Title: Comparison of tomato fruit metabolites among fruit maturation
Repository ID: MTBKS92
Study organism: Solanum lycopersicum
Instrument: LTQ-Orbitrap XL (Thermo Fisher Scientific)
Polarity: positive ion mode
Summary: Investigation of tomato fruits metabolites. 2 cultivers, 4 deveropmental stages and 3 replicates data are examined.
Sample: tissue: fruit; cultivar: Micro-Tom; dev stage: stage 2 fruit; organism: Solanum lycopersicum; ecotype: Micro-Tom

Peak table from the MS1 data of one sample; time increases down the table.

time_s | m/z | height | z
1219 | 650.390 | 1.4e6 | 1
1219 | 1269.093 | 6.5e5 | 1
1221 | 652.318 | 4.0e5 | 2
1226 | 592.384 | 4.2e5 | 1
1229 | 659.325 | 4.6e6 | 2
1229 | 1300.617 | 7.8e5 | 1
1230 | 734.352 | 8.0e5 | 2
1235 | 653.325 | 6.9e6 | 2
1235 | 832.469 | 5.3e6 | 1
1235 | 670.416 | 1.3e6 | 1
1235 | 102.091 | 9.5e5 | -
1235 | 853.412 | 4.5e5 | 3
1235 | 563.786 | 4.0e5 | 2
1237 | 141.179 | 2.2e6 | -
1237 | 1279.612 | 2.0e6 | 2
1237 | 1288.617 | 1.2e6 | 1
1237 | 657.789 | 4.7e5 | -
1238 | 141.290 | 2.3e6 | 1
1238 | 1138.564 | 3.8e5 | 1
1239 | 457.155 | 5.2e6 | -
1239 | 847.741 | 2.0e6 | 1
1239 | 145.050 | 7.1e5 | -
1239 | 1270.556 | 4.4e5 | -
1241 | 652.405 | 9.3e6 | 1
1241 | 295.102 | 8.0e6 | 1
1241 | 325.113 | 3.3e6 | 1
1241 | 635.807 | 1.3e6 | 2
1241 | 163.060 | 1.2e6 | 1
1241 | 1108.554 | 1.2e6 | 1
1241 | 619.208 | 6.6e5 | 1
1241 | 634.395 | 6.2e5 | 1
1241 | 563.294 | 4.5e5 | 1
1242 | 1270.606 | 5.5e7 | 1
1242 | 814.458 | 4.0e7 | 1
1242 | 1271.107 | 2.5e7 | 2
1242 | 141.179 | 3.9e6 | -
1242 | 141.290 | 2.9e6 | -
1242 | 141.235 | 1.7e6 | -
1242 | 554.780 | 1.4e6 | 2
1242 | 976.511 | 1.4e6 | 1
1242 | 848.076 | 1.4e6 | 1
1242 | 141.402 | 7.8e5 | -
1242 | 1274.618 | 7.2e5 | 1
1242 | 141.346 | 6.0e5 | -
1242 | 488.759 | 5.9e5 | 1
1242 | 259.081 | 4.3e5 | 1
1244 | 644.320 | 2.2e7 | 2
1244 | 847.407 | 1.3e6 | 1
1244 | 458.158 | 1.0e6 | 1
1244 | 487.166 | 5.8e5 | 1
1244 | 569.786 | 5.6e5 | -
1245 | 473.754 | 5.3e5 | 2
1245 | 865.713 | 4.2e5 | -
1246 | 646.326 | 4.5e5 | -
1246 | 576.389 | 4.3e5 | 1
1248 | 916.490 | 7.6e5 | 1
1251 | 645.824 | 1.8e6 | -
1251 | 1050.548 | 1.1e6 | 1
1251 | 662.262 | 5.1e5 | 2
1251 | 435.128 | 5.1e5 | 1
1251 | 865.379 | 4.1e5 | -
1253 | 436.856 | 3.8e5 | 3
1255 | 534.291 | 1.4e6 | 2
1258 | 902.384 | 1.1e6 | 2
1259 | 517.134 | 3.9e6 | 1
1259 | 499.123 | 1.7e6 | 1
1267 | 102.091 | 8.4e5 | -
1270 | 828.438 | 6.1e5 | 1
1270 | 570.283 | 6.0e5 | 2
1270 | 629.315 | 5.2e5 | 2
1272 | 651.310 | 5.7e5 | 2
1273 | 102.091 | 8.7e5 | -
1275 | 841.350 | 4.3e5 | 1
1279 | 102.056 | 6.8e5 | -
1282 | 102.091 | 7.0e5 | -
1287 | 163.060 | 1.2e6 | -
1288 | 102.056 | 3.4e6 | -
1288 | 145.050 | 7.5e5 | -
1289 | 470.747 | 3.5e5 | 2
1290 | 594.400 | 2.2e7 | 1
1290 | 432.347 | 6.0e6 | 1
1290 | 468.270 | 4.4e6 | 2
1290 | 325.113 | 4.0e6 | 1
1290 | 163.060 | 1.8e6 | 1
1290 | 378.730 | 4.6e5 | 2
1291 | 918.505 | 6.0e7 | 1
1291 | 102.056 | 4.2e6 | -
1291 | 756.453 | 3.1e6 | 1
1291 | 102.168 | 2.1e6 | -
1291 | 102.091 | 8.1e5 | -
1291 | 102.279 | 6.0e5 | -
1291 | 127.039 | 4.6e5 | 1
1294 | 102.056 | 3.8e6 | -
1294 | 918.461 | 5.0e5 | 1
1294 | 918.555 | 3.6e5 | 1
1296 | 102.168 | 1.3e6 | -
1296 | 145.050 | 7.6e5 | -
1303 | 457.207 | 6.1e5 | 1
1307 | 610.395 | 1.5e6 | 1
1307 | 542.288 | 1.0e6 | 2
1307 | 457.155 | 4.5e5 | 1
1307 | 534.291 | 3.6e5 | 2
1309 | 889.240 | 6.9e5 | 1
1311 | 273.076 | 1.5e6 | 1
1311 | 435.128 | 9.5e5 | 1
1314 | 572.299 | 8.5e5 | 2
1314 | 670.416 | 5.8e5 | 1
1319 | 102.091 | 9.6e5 | -
1319 | 145.050 | 4.0e5 | -
1321 | 650.390 | 4.4e5 | 1
1324 | 888.495 | 8.3e5 | 1
1327 | 629.315 | 4.6e5 | 2
1329 | 652.405 | 3.9e5 | 1
1340 | 521.129 | 6.8e5 | 1
1340 | 679.297 | 6.6e5 | 1
1342 | 102.091 | 8.1e5 | -
1342 | 570.785 | 3.9e5 | -
1349 | 435.128 | 5.1e6 | 1
1354 | 652.405 | 9.6e6 | 1
1354 | 1108.553 | 3.1e6 | 1
1354 | 490.353 | 1.6e6 | 1
1354 | 457.155 | 1.6e6 | 1
1354 | 325.113 | 1.0e6 | 1
1354 | 814.459 | 4.3e5 | 1
1356 | 563.294 | 5.5e6 | 2
1356 | 295.102 | 2.3e6 | 1
1356 | 666.385 | 1.2e6 | 1
1356 | 570.283 | 7.1e5 | 2
1356 | 473.754 | 3.6e5 | 2
1360 | 900.495 | 1.7e6 | 1
1368 | 102.091 | 8.4e5 | -
1370 | 951.479 | 1.7e6 | 1
1370 | 968.506 | 4.1e5 | 1
1375 | 578.405 | 3.9e6 | 1
1375 | 526.293 | 2.6e6 | 2
1375 | 1034.553 | 9.6e5 | 1
1375 | 102.091 | 8.0e5 | -
1375 | 416.352 | 6.9e5 | 1
1383 | 679.297 | 5.8e6 | 1
1386 | 102.091 | 9.0e5 | -
1394 | 636.411 | 2.4e6 | 1
1394 | 555.296 | 2.0e6 | 2
1394 | 295.102 | 6.6e5 | 1
1394 | 474.358 | 4.9e5 | 1
1396 | 937.500 | 1.7e6 | 1
1400 | 1046.553 | 4.0e5 | 1
1400 | 590.405 | 3.6e5 | 1
1406 | 102.091 | 7.0e5 | -
1408 | 466.265 | 1.5e6 | 1
1423 | 102.091 | 9.1e5 | -
1435 | 102.091 | 8.3e5 | -
1442 | 594.400 | 5.7e5 | 1
1444 | 1050.547 | 8.5e5 | 1
1452 | 891.495 | 3.9e5 | 1
1457 | 102.091 | 8.9e5 | -
1461 | 652.406 | 3.9e5 | 1
1461 | 563.294 | 3.6e5 | 2
1464 | 906.506 | 1.3e6 | 1
1464 | 690.344 | 1.2e6 | 2
1464 | 1362.654 | 8.0e5 | 1
1464 | 415.321 | 7.0e5 | 1
1464 | 871.469 | 6.2e5 | 1
1464 | 744.453 | 4.4e5 | 1
1476 | 873.485 | 4.6e5 | 1
1476 | 893.511 | 4.4e5 | 1
1484 | 289.071 | 5.8e5 | 1
1490 | 525.286 | 2.5e6 | 2
1490 | 295.102 | 8.3e5 | 1
1490 | 457.155 | 6.7e5 | 1
1490 | 414.337 | 5.4e5 | 1
1492 | 576.389 | 3.3e6 | 1
1492 | 1032.537 | 3.0e6 | 1
1493 | 810.415 | 6.1e5 | 2
1496 | 827.261 | 8.2e5 | 1
1498 | 1090.460 | 3.8e5 | 1
1498 | 1096.554 | 3.5e5 | 1
1504 | 1063.532 | 2.7e6 | 1
1504 | 1098.569 | 1.4e6 | 1
1504 | 739.426 | 7.4e5 | 1
1504 | 577.373 | 4.8e5 | 1
1509 | 636.411 | 1.9e6 | 1
1509 | 555.296 | 1.2e6 | 2
1509 | 1092.559 | 8.4e5 | 1
1509 | 650.390 | 5.7e5 | 1
1511 | 541.299 | 7.6e5 | 2
1516 | 526.293 | 3.5e5 | 2
1521 | 1100.079 | 3.9e5 | -
1522 | 118.395 | 1.9e6 | -
1522 | 118.506 | 1.4e6 | -
1522 | 102.091 | 8.7e5 | -
1524 | 741.442 | 5.8e6 | 1
1524 | 903.496 | 1.3e6 | 1
1525 | 118.394 | 2.9e6 | -
1525 | 1065.493 | 3.9e5 | 1
1528 | 1065.547 | 4.5e7 | 1
1528 | 579.389 | 3.6e6 | 1
1528 | 1066.049 | 2.9e6 | 1
1528 | 118.506 | 1.8e6 | 1
1528 | 902.511 | 1.0e6 | -
1528 | 118.617 | 6.1e5 | -
1529 | 1074.061 | 3.5e6 | 2
1529 | 118.395 | 3.1e6 | 1
1529 | 1082.575 | 7.5e5 | 1
1530 | 1101.086 | 2.7e6 | 1
1530 | 102.091 | 8.9e5 | -
1534 | 1100.584 | 5.7e6 | 1
1534 | 102.091 | 9.2e5 | -
1534 | 163.060 | 7.2e5 | 1
1534 | 122.288 | 3.7e5 | -
1535 | 578.405 | 1.8e7 | 1
1535 | 295.102 | 3.3e6 | 1
1535 | 416.352 | 2.8e6 | 1
1535 | 457.155 | 2.5e6 | 1
1535 | 325.113 | 1.9e6 | 1
1535 | 1068.071 | 9.8e5 | 1
1535 | 740.458 | 6.8e5 | 1
1535 | 436.754 | 5.4e5 | 2
1535 | 872.500 | 4.0e5 | 1
1537 | 1034.553 | 1.1e7 | 1
1537 | 526.293 | 8.6e6 | 2
1537 | 114.951 | 7.1e5 | -
1537 | 517.780 | 4.6e5 | 2
1537 | 1067.578 | 4.4e5 | 1
1538 | 115.062 | 3.8e5 | -
1543 | 900.495 | 4.8e5 | 1
1547 | 460.272 | 5.0e5 | 2
1549 | 902.511 | 3.2e6 | 1
1554 | 1035.538 | 5.6e5 | 1
1564 | 102.091 | 8.4e5 | -
1573 | 903.495 | 2.9e6 | 1
1586 | 102.091 | 8.0e5 | -
1590 | 696.192 | 2.2e6 | 1
1590 | 499.123 | 7.8e5 | 1
1590 | 679.166 | 7.6e5 | 1
1590 | 517.134 | 6.6e5 | 1
1604 | 807.345 | 5.5e5 | 1
1614 | 1181.595 | 7.5e5 | 1
1626 | 807.345 | 6.6e5 | 1
1626 | 645.292 | 3.5e5 | 1
1636 | 592.421 | 5.8e5 | 1
1636 | 533.301 | 5.3e5 | 2
1636 | 1048.569 | 5.1e5 | 1
1638 | 102.091 | 7.2e5 | -
1648 | 102.091 | 6.9e5 | -
1659 | 102.091 | 7.2e5 | -
1659 | 918.506 | 4.5e5 | 1
1684 | 102.091 | 6.9e5 | -
1684 | 153.018 | 4.1e5 | -
1688 | 102.091 | 6.6e5 | -
1688 | 598.056 | 4.9e5 | -
1689 | 273.075 | 6.5e7 | 1
1689 | 569.102 | 1.1e6 | 1
1690 | 368.021 | 6.3e5 | 1
1690 | 153.018 | 5.1e5 | 1
1693 | 273.080 | 7.6e5 | 1
1714 | 102.091 | 7.4e5 | -
1732 | 303.086 | 1.3e6 | 1
1746 | 102.091 | 7.6e5 | -
1750 | 102.091 | 7.2e5 | -
1757 | 102.091 | 6.7e5 | -
1774 | 102.091 | 7.0e5 | -
1776 | 244.191 | 4.5e5 | 1
1864 | 249.206 | 1.1e6 | 1
1896 | 102.091 | 7.7e5 | -
1897 | 810.415 | 6.9e5 | 2
1897 | 121.471 | 5.1e5 | -
1899 | 1093.237 | 7.3e6 | 2
1899 | 1092.986 | 5.3e6 | 2
1899 | 1092.736 | 2.4e6 | -
1899 | 378.035 | 1.9e6 | 1
1899 | 121.499 | 4.8e5 | -
1899 | 121.443 | 3.6e5 | -
1914 | 1107.242 | 4.5e5 | 2
1916 | 1107.493 | 5.8e5 | 2
1922 | 102.091 | 7.2e5 | -
1935 | 102.091 | 5.6e5 | -
1946 | 102.091 | 5.5e5 | -
1953 | 102.091 | 7.0e5 | -
1979 | 102.091 | 6.2e5 | -
1981 | 228.196 | 8.1e5 | 1
1994 | 577.373 | 1.1e6 | 1
2057 | 102.091 | 6.5e5 | -
2076 | 102.091 | 6.6e5 | -
2093 | 253.086 | 2.4e6 | 1
2193 | 102.091 | 5.8e5 | -
2258 | 102.091 | 4.9e5 | -
2274 | 102.091 | 5.9e5 | -
2353 | 102.091 | 5.6e5 | -
2402 | 102.091 | 6.0e5 | -
2416 | 654.333 | 1.4e6 | 1
2443 | 288.253 | 4.8e5 | 1
2443 | 102.091 | 4.4e5 | -
2457 | 318.300 | 8.5e5 | 1
2480 | 102.091 | 5.3e5 | -
2496 | 102.091 | 5.3e5 | -
2541 | 102.091 | 5.6e5 | -
2547 | 102.091 | 4.4e5 | -
2557 | 102.091 | 5.3e5 | -
2569 | 102.091 | 5.2e5 | -
2590 | 102.091 | 4.6e5 | -
2599 | 102.091 | 5.2e5 | -
2620 | 102.091 | 5.0e5 | -
2638 | 102.091 | 4.6e5 | -
2717 | 102.091 | 4.6e5 | -
2741 | 235.180 | 3.7e6 | -
2741 | 102.091 | 4.5e5 | -
2758 | 102.091 | 4.9e5 | -
2803 | 102.091 | 4.3e5 | -
2815 | 102.091 | 4.3e5 | -
2817 | 607.265 | 4.0e5 | -
2852 | 102.091 | 4.2e5 | -
2862 | 102.091 | 3.6e5 | -
2868 | 102.091 | 4.0e5 | -
2872 | 316.285 | 6.2e5 | 1
2925 | 102.091 | 3.9e5 | -
2941 | 102.091 | 4.0e5 | -
2959 | 102.091 | 4.1e5 | -
2969 | 102.091 | 3.6e5 | -
2971 | 102.091 | 4.2e5 | -
2997 | 102.091 | 3.8e5 | -
3011 | 102.091 | 3.9e5 | -
3021 | 102.091 | 3.7e5 | -
3039 | 102.091 | 3.8e5 | -
3079 | 102.091 | 3.6e5 | -
3093 | 102.091 | 3.6e5 | -
3110 | 102.091 | 3.5e5 | -
3127 | 102.091 | 3.9e5 | -
3129 | 228.232 | 6.1e5 | 1
3201 | 556.442 | 3.7e5 | 1
3207 | 512.416 | 3.7e5 | 1
3216 | 468.389 | 3.6e5 | 1
3264 | 254.248 | 1.1e6 | 1
3281 | 102.091 | 3.6e5 | -
3291 | 344.316 | 4.2e5 | -
3299 | 724.411 | 4.3e5 | 1
3353 | 235.180 | 3.4e6 | -
3379 | 702.536 | 5.3e5 | 1
3387 | 658.510 | 7.6e5 | 1
3401 | 614.484 | 1.1e6 | 1
3408 | 570.457 | 1.3e6 | 1
3415 | 280.263 | 4.4e5 | 1
3423 | 526.431 | 1.3e6 | 1
3432 | 482.405 | 1.3e6 | 1
3441 | 438.379 | 1.0e6 | 1
3455 | 394.353 | 5.1e5 | 1
3455 | 377.326 | 4.2e5 | 1
3577 | 256.263 | 8.2e5 | 1
3581 | 716.552 | 4.2e5 | 1
3586 | 352.321 | 5.5e5 | -
3592 | 672.525 | 6.7e5 | 1
3610 | 628.499 | 8.1e5 | -
3619 | 584.473 | 1.0e6 | -
3633 | 540.447 | 1.1e6 | 1
3648 | 496.421 | 9.8e5 | 1
3661 | 452.394 | 8.5e5 | 1
3677 | 408.368 | 4.7e5 | 1
3677 | 391.342 | 3.5e5 | 1
3688 | 282.279 | 7.5e6 | 1
3749 | 282.279 | 6.8e5 | 1
3790 | 236.184 | 4.8e5 | -
3998 | 637.305 | 1.8e6 | 1
3998 | 654.332 | 1.1e6 | 1
4011 | 284.295 | 4.3e5 | 1
4066 | 386.275 | 3.8e5 | 2
4066 | 359.316 | 3.8e5 | 1
4459 | 338.342 | 2.6e6 | 1
4511 | 391.284 | 3.7e5 | 1
5379 | 236.184 | 3.8e5 | -
5424 | 236.184 | 3.7e5 | -
5874 | 139.988 | 2.8e6 | 1
5874 | 184.986 | 2.2e6 | 1
5874 | 112.018 | 1.1e6 | -
5874 | 140.996 | 6.3e5 | 1
5874 | 143.959 | 3.5e5 | -
5875 | 139.988 | 1.8e6 | 1
5875 | 125.986 | 5.0e5 | 1
5875 | 167.013 | 4.4e5 | -
5875 | 163.991 | 3.8e5 | -
5877 | 154.990 | 6.7e5 | 1
5877 | 113.964 | 6.4e5 | -
5878 | 158.003 | 5.3e5 | -
5878 | 110.020 | 4.1e5 | -
5883 | 113.964 | 5.8e5 | -
5884 | 132.004 | 5.9e5 | -
5886 | 141.959 | 1.2e6 | -
5886 | 158.003 | 1.0e6 | -
5891 | 113.964 | 5.8e5 | 1
5891 | 154.990 | 5.4e5 | -
5898 | 113.964 | 5.3e5 | 1
5905 | 158.003 | 1.1e6 | -
5907 | 132.004 | 4.9e5 | -
5913 | 141.959 | 1.1e6 | -
5915 | 113.964 | 5.3e5 | -
5917 | 158.003 | 9.9e5 | -
5920 | 141.959 | 1.1e6 | -
5924 | 141.959 | 1.2e6 | -
5932 | 102.091 | 3.8e5 | -
5941 | 201.008 | 1.0e6 | -
5941 | 158.003 | 8.3e5 | -
5955 | 102.091 | 5.6e5 | -
5962 | 102.091 | 4.8e5 | -
5969 | 141.959 | 9.4e5 | -
5989 | 102.091 | 6.5e5 | -
